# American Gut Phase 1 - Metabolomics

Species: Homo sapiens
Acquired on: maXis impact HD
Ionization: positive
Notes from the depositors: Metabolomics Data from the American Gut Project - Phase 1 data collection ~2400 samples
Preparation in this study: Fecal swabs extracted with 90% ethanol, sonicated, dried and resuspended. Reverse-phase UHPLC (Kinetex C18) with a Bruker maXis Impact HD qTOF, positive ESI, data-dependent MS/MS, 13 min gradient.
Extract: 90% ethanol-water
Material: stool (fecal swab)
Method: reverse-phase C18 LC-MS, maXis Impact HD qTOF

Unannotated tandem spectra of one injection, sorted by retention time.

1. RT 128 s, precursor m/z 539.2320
**intense, above 40% of base peak** 539.2309
**faint, below 10%** 87.0438	99.0444	131.0067	132.0773	140.0633	159.0620	161.0375	171.0228	177.0977	185.1295	186.0936	209.0542	241.0735	296.8597	318.1077	340.8190	346.1297	351.0423	355.0041	356.0662	362.8987	375.1634	381.1383	398.9974	399.4927	416.7889	421.1678	427.1184	439.2209	452.2504	458.2428	459.1630	480.1986	492.6803	537.2880

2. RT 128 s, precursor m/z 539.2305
**intense, above 40% of base peak** 539.2315
**faint, below 10%** 123.0520	140.0734	141.0775	147.0835	157.0505	201.0716	202.0428	203.0938	218.0641	225.0068	231.9444	247.0607	275.1183	282.0077	295.1349	301.1246	317.9622	319.1512	322.1177	329.1013	349.0656	361.1437	362.9223	372.1703	388.1736	421.1701	428.1352	443.2487	445.0810	477.9946	478.9914	518.2227	518.7784	536.6529	536.7246

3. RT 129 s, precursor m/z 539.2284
**intense, above 40% of base peak** 539.2312
**faint, below 10%** 111.0450	113.0226	121.0890	132.0912	155.0722	173.0962	181.1342	215.0556	215.9783	226.0425	238.0712	246.9926	260.0966	277.0943	280.8985	281.0107	289.1413	305.1049	318.8775	319.0866	331.0290	336.0441	361.1460	388.1557	421.1730	422.1673	440.5129	447.1261	497.7602	511.3227	521.2357	521.3282	526.1458	532.3629	536.2252

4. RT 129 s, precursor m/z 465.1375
**intense, above 40% of base peak** 465.1401
**moderate, 10-40%** 193.0410	200.0455	239.0868	283.1726
**faint, below 10%** 112.9783	121.0692	145.0511	151.0121	166.0956	173.0811	195.0564	196.0607	260.0413	281.0737	311.1230	324.1340	325.9537	327.1294	365.0733	365.2447	378.9687	391.1065	416.9617	439.7118	448.1481	450.9558	463.1843	463.2217

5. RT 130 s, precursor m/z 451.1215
**intense, above 40% of base peak** 451.1211
**moderate, 10-40%** 331.1704	449.1956
**faint, below 10%** 146.9754	195.0685	203.1005	204.1149	207.9854	223.0728	229.1426	243.0540	254.1165	295.0737	302.8829	305.0580	333.1562	342.1894	353.1779	387.1950

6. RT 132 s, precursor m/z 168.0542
**intense, above 40% of base peak** 168.0545
**moderate, 10-40%** 113.0372	139.0514
**faint, below 10%** 84.9602	102.9707	103.9558	118.9992	123.0395	125.0558	125.9833	126.0471	127.0463	139.0782	148.0577	163.0334

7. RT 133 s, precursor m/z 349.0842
**intense, above 40% of base peak** 349.0846
**faint, below 10%** 123.0764	133.0155	144.1032	146.0217	159.9861	160.9897	172.9967	177.0426	178.9924	190.0682	195.0579	203.0344	205.0177	207.0443	219.0288	221.0714	222.0190	222.0709	231.7702	233.1504	240.0811	247.0872	249.0401	249.0651	251.0795	263.0598	265.1155	270.0782	277.1465	291.0750	293.0628	294.0576	309.0826	330.1077	347.0646

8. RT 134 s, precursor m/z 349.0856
**intense, above 40% of base peak** 349.0861
**faint, below 10%** 129.9708	139.0025	145.0206	151.0257	159.0334	163.0266	164.1332	177.0426	182.9521	189.0372	191.0149	201.0459	205.0276	207.0495	210.0841	221.0701	227.2018	233.0555	239.0701	245.0757	247.0715	249.0020	251.0724	264.9220	265.0633	267.1102	274.3396	279.8635	285.1532	286.9963	289.8339	291.0711	293.0735	305.0920	330.0985

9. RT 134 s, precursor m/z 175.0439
**intense, above 40% of base peak** 175.0444
**moderate, 10-40%** 133.0338	146.0405	155.0461
**faint, below 10%** 84.9555	114.9661	119.0399	120.0242	126.0135	126.0479	132.9803	135.0466	143.0021	151.0305	154.8448	163.0332

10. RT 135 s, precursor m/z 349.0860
**intense, above 40% of base peak** 349.0865
**faint, below 10%** 78.1084	113.0703	125.0056	125.9948	138.0071	139.0049	139.0728	139.9924	157.0195	159.0314	163.0290	177.0398	193.0440	195.0528	198.0925	204.0574	207.0533	221.0654	222.0535	231.2383	232.8969	234.1183	237.0996	239.0798	251.1435	260.1363	265.0938	284.8563	289.2785	291.0755	295.0678	317.3681	330.1158	330.1463	347.1663

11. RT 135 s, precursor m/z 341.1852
**intense, above 40% of base peak** 341.1852
**faint, below 10%** 120.0478	122.0957	131.0722	143.0732	160.0726	171.0658	172.0722	173.0896	182.1216	184.0749	187.0407	188.1041	189.0770	198.0896	198.1281	211.0931	212.1079	225.1018	228.0970	239.1306	242.1199	249.1104	253.1340	267.1159	268.1500	277.1197	285.0414	294.1411	294.7680	298.1288	298.1597	305.1609	314.1189	323.1767	324.1678

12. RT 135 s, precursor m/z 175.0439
**intense, above 40% of base peak** 155.0462	175.0444
**moderate, 10-40%** 142.0378	146.0407
**faint, below 10%** 89.0585	97.9922	112.0710	117.0381	126.0483	132.9598	133.0151	133.9256	133.9537	156.1343

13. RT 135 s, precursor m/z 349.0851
**intense, above 40% of base peak** 349.0876
**moderate, 10-40%** 84.0452	177.0454	265.0938	291.0716	347.1671
**faint, below 10%** 115.0079	143.0066	177.0134	195.0471	196.9548	205.0393	206.0825	221.0673	227.1001	239.0793	245.1817	255.0904	264.1283	277.0465	287.0772	295.9672	309.0843	320.0546	331.1223	332.1891

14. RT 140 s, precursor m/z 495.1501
**intense, above 40% of base peak** 495.1504
**moderate, 10-40%** 341.1867
**faint, below 10%** 81.0320	133.0580	140.0698	143.0351	158.0605	163.0834	169.0480	177.0770	180.0974	181.0537	203.0806	203.1009	204.0901	205.0878	239.0857	247.1062	250.0604	252.1385	254.1162	274.1447	277.8821	331.1775	337.0938	347.9585	357.1562	373.1698	375.1930	379.2003	418.1309	421.0463	439.2312	475.1243	477.0375	493.1806

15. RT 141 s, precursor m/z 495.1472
**intense, above 40% of base peak** 495.1502
**moderate, 10-40%** 415.1848
**faint, below 10%** 113.0614	153.0302	164.1077	193.0444	217.1226	239.0805	253.1314	257.1479	259.0458	265.0989	266.1146	272.0447	290.0291	294.1346	295.1389	296.0661	306.1049	309.0948	312.2002	331.2189	341.1744	353.0109	373.0583	375.2001	391.1958	397.2070	408.0422	421.2052	426.9301	457.1269	459.1454	467.7842	493.1473	493.4240

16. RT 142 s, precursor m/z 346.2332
**intense, above 40% of base peak** 89.0594	133.0855	327.2005
**moderate, 10-40%** 177.1117	328.2046
**faint, below 10%** 87.0453	90.0638	134.0892	178.1162	183.0766	195.1239	221.1384	239.1488	283.1725	329.2055	344.2265

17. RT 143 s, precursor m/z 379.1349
**intense, above 40% of base peak** 377.1396	379.1317
**moderate, 10-40%** 319.1389
**faint, below 10%** 163.0306	177.0389	189.0424	191.1272	192.0746	194.9686	196.0584	198.8516	204.9849	207.0497	212.9182	214.0250	224.0549	225.0678	233.0657	239.0595	249.0385	251.0812	254.9880	265.0959	266.9721	277.0960	290.0717	292.1080	307.0853	310.2997	315.9855	320.1419	321.1180	331.1374	347.9832	371.1748	376.1922

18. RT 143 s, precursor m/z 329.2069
**intense, above 40% of base peak** 89.0591	133.0851	177.1116	327.2009
**moderate, 10-40%** 90.0629
**faint, below 10%** 87.0445	107.0708	131.0687	134.0883	151.0977	175.0978	178.1155	195.1214	221.1380	222.1465	239.1484	265.1661	283.1727	284.1806	309.1852	329.2063

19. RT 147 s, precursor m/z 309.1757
**intense, above 40% of base peak** 133.0899	167.0606	184.0768	211.0885	212.0816
**moderate, 10-40%** 101.0552	147.0642	150.0753	159.0661	172.0747	179.0835	196.0591	197.0718	200.0613	201.0603	209.0751	215.0831	216.9694	222.0789	267.1205	270.8977	274.0944	292.1553	307.1464

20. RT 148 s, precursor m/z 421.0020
**intense, above 40% of base peak** 419.0036	421.0010
**moderate, 10-40%** 221.0164	238.9824	240.9842	405.1830
**faint, below 10%** 97.0634	103.0792	145.0032	154.0878	164.0435	173.0414	193.0145	197.0746	197.0942	205.0379	212.9880	223.0220	227.9991	229.9880	239.9845	252.0583	264.0937	292.9633	296.0020	301.1285	304.9805	321.1034	374.0071	384.1898	402.1186	405.3575	419.0881	419.1458	419.2009	419.2858

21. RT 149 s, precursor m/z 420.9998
**intense, above 40% of base peak** 419.0069	421.0038
**moderate, 10-40%** 200.0959	221.0195	330.0233	405.1688	419.1818
**faint, below 10%** 114.0530	146.9920	152.9803	154.0573	205.0083	223.0179	238.9581	238.9861	251.0688	263.1629	291.9668	318.9668	331.2227	336.1943	339.2178	348.0276	355.1273	363.9798	372.1076	376.1306	390.1519	399.1216	399.1989	400.2091	403.0981	406.2317	410.0659	419.2282	419.2651

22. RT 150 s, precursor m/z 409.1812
**intense, above 40% of base peak** 409.1827
**moderate, 10-40%** 407.1879
**faint, below 10%** 80.9618	84.0840	138.0942	162.0121	182.0614	187.0560	203.0348	203.0866	209.1469	214.0807	224.0488	226.0988	244.0900	246.1577	247.1467	254.9183	269.8131	273.1027	287.1080	296.1652	304.3776	307.9940	314.1584	319.1320	333.1751	335.1540	344.2122	349.0637	355.6544	362.1744	366.1570	372.8462	393.1157	407.2487

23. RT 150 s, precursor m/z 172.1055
**intense, above 40% of base peak** 172.1042
**moderate, 10-40%** 82.0661	158.0562
**faint, below 10%** 81.0582	84.0792	97.0855	98.0958	101.8784	118.0615	126.1003	136.0742	138.1298	143.0395	143.0588	145.0560	146.0576	149.9420	153.8474	154.0961	154.1215	154.9376	159.0667	162.0804	164.0399

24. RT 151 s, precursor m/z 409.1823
**intense, above 40% of base peak** 407.1897	409.1819
**faint, below 10%** 84.0796	97.9668	106.0563	125.0555	135.0907	162.0609	162.1143	181.0369	189.0421	201.0055	213.0790	219.0777	225.0723	226.9634	228.0377	245.0908	251.0816	253.0934	264.1693	278.1006	285.9316	307.8541	313.1334	321.1201	321.1482	349.0681	349.1798	353.1339	364.1342	382.1836	390.0410	390.1620	391.1955	407.2378

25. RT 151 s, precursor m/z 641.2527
**intense, above 40% of base peak** 371.2277
**moderate, 10-40%** 89.0595	133.0856	156.0114	177.1110	271.0326	372.2277
**faint, below 10%** 87.0428	90.0615	134.0892	157.0114	179.1174	221.1409	239.1516	272.0323	283.1773	371.1544	373.2359	546.5065

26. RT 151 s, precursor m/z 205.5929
**intense, above 40% of base peak** 161.0641	183.0768
**moderate, 10-40%** 139.0518	145.0183	163.0270	184.0771	189.0414
**faint, below 10%** 84.0780	85.0839	117.0701	119.0003	126.0460	127.0079	128.1223	145.1390	146.0208	147.1130	148.0553	152.0600	161.0148	163.0075	181.0406	181.1165	189.9868	190.0438

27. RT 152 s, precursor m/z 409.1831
**intense, above 40% of base peak** 407.1882
**moderate, 10-40%** 349.1831	409.1861
**faint, below 10%** 350.1839

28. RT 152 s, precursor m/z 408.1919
**intense, above 40% of base peak** 349.1832	408.1922
**moderate, 10-40%** 350.1861

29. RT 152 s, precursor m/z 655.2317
**intense, above 40% of base peak** 385.2057
**moderate, 10-40%** 103.0388	133.0853	156.0103	271.0326	386.2138
**faint, below 10%** 87.0434	89.0579	121.0488	147.0648	157.0185	158.0092	163.0969	175.0961	177.1095	191.0919	207.1229	221.1392	235.1165	236.1236	251.1491	268.8076	269.1558	272.0400	273.0239	279.1451	297.1396	327.1967	339.2097	341.1828	367.2010	387.2146	425.1410	547.3445	652.3473	653.2067

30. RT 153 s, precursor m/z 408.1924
**intense, above 40% of base peak** 349.1821	408.1922
**moderate, 10-40%** 350.1870
